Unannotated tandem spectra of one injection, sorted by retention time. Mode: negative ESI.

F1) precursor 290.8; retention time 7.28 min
peak_mz,rel. int. [%]
291.2,100

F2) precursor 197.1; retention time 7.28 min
peak_mz,rel. int. [%]
182.1,100
197.1,33

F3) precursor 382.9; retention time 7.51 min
peak_mz,rel. int. [%]
172.8,100

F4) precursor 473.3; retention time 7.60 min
peak_mz,rel. int. [%]
473.3,100

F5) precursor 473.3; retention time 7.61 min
peak_mz,rel. int. [%]
473.3,100
231.0,15

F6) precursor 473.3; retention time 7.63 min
peak_mz,rel. int. [%]
473.3,100
369.2,18

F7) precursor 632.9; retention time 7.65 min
peak_mz,rel. int. [%]
126.9,100
468.8,71

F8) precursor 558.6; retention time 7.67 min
peak_mz,rel. int. [%]
160.8,100
162.8,55
238.8,53
420.2,49
240.8,37

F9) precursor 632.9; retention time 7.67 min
peak_mz,rel. int. [%]
126.9,100
270.8,94

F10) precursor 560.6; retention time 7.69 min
peak_mz,rel. int. [%]
160.8,100
158.8,54
240.7,48
162.8,38
242.7,32

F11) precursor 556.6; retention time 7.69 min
peak_mz,rel. int. [%]
126.9,100
238.8,74

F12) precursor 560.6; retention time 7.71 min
peak_mz,rel. int. [%]
160.8,100
126.9,52

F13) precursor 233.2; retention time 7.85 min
peak_mz,rel. int. [%]
233.2,100

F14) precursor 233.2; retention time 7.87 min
peak_mz,rel. int. [%]
233.2,100

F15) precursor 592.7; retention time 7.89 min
peak_mz,rel. int. [%]
252.8,100

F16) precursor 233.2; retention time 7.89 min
peak_mz,rel. int. [%]
233.2,100

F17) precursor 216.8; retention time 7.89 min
peak_mz,rel. int. [%]
172.8,100

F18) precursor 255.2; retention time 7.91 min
peak_mz,rel. int. [%]
255.2,100

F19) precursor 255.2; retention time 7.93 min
peak_mz,rel. int. [%]
255.2,100

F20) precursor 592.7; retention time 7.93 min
peak_mz,rel. int. [%]
348.9,100
126.9,84

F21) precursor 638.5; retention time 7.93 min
peak_mz,rel. int. [%]
160.8,100

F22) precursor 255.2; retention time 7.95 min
peak_mz,rel. int. [%]
255.2,100

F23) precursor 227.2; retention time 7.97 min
peak_mz,rel. int. [%]
227.2,100
188.9,23
126.9,19
123.0,18

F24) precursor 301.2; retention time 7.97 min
peak_mz,rel. int. [%]
255.2,100

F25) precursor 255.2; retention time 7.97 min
peak_mz,rel. int. [%]
255.2,100
255.2,19

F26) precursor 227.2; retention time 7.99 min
peak_mz,rel. int. [%]
227.2,100
188.9,6

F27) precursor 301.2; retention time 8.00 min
peak_mz,rel. int. [%]
255.2,100

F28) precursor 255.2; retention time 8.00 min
peak_mz,rel. int. [%]
255.2,100

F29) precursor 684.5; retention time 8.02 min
peak_mz,rel. int. [%]
126.9,100
286.7,5
284.7,4
238.8,3
160.8,3
158.8,2
240.8,1
242.8,1

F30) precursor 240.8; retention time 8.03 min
peak_mz,rel. int. [%]
222.1,100

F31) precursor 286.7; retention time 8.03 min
peak_mz,rel. int. [%]
227.2,100
228.2,12

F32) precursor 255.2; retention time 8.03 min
peak_mz,rel. int. [%]
255.2,100

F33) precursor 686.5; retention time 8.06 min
peak_mz,rel. int. [%]
126.9,100
286.7,4
445.9,3
288.7,3
274.9,2

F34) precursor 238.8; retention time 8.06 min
peak_mz,rel. int. [%]
221.1,100

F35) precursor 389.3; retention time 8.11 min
peak_mz,rel. int. [%]
329.3,100

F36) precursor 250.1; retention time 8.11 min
peak_mz,rel. int. [%]
250.1,100

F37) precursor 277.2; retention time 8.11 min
peak_mz,rel. int. [%]
277.0,100
277.2,69

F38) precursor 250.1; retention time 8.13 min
peak_mz,rel. int. [%]
250.1,100

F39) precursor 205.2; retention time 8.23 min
peak_mz,rel. int. [%]
205.2,100

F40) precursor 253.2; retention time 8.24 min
peak_mz,rel. int. [%]
253.2,100

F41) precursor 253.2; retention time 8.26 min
peak_mz,rel. int. [%]
253.2,100
253.2,6

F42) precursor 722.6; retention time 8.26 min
peak_mz,rel. int. [%]
240.8,100
238.8,96
158.8,51
160.8,51
242.7,40
126.9,32
236.8,16

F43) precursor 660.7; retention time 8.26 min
peak_mz,rel. int. [%]
126.9,100

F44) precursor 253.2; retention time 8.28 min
peak_mz,rel. int. [%]
253.2,100

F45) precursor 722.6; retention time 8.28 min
peak_mz,rel. int. [%]
160.8,100
238.8,75
162.8,63
126.9,63
240.8,50
158.8,35
242.8,26
478.8,22

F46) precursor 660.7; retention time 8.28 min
peak_mz,rel. int. [%]
126.9,100
498.7,69

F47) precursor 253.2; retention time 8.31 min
peak_mz,rel. int. [%]
253.2,100

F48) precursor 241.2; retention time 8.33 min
peak_mz,rel. int. [%]
241.2,100

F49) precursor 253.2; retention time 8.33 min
peak_mz,rel. int. [%]
253.2,100

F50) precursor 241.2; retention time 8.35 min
peak_mz,rel. int. [%]
241.2,100

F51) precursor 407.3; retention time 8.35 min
peak_mz,rel. int. [%]
389.3,100
407.3,20

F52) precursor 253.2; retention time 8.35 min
peak_mz,rel. int. [%]
253.2,100
163.6,4

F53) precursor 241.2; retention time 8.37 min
peak_mz,rel. int. [%]
241.2,100
222.1,21

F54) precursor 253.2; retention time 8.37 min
peak_mz,rel. int. [%]
253.2,100

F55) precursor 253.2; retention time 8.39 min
peak_mz,rel. int. [%]
253.2,100
154.9,9

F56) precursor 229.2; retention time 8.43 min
peak_mz,rel. int. [%]
229.2,100
113.0,5

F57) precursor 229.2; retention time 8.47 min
peak_mz,rel. int. [%]
229.2,100
229.1,16
187.1,6

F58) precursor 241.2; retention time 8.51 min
peak_mz,rel. int. [%]
241.2,100
113.0,6

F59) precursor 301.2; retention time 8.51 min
peak_mz,rel. int. [%]
301.2,100
241.2,36
286.1,10
301.2,9
242.2,7
203.1,4
241.1,4

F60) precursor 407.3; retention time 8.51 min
peak_mz,rel. int. [%]
389.3,100
407.3,37
390.3,21

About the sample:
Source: Asparagopsis taxiformis
MS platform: Bruker timsTOF
Material: gametophyte thalli
Sampling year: 2023
Time: Winter
Sample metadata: fractiontype: F'; temp: 17; chromatography: Reversed phase; Phenomenex Kinetex C18 (50 x 2.1mm,1.7um)
Title: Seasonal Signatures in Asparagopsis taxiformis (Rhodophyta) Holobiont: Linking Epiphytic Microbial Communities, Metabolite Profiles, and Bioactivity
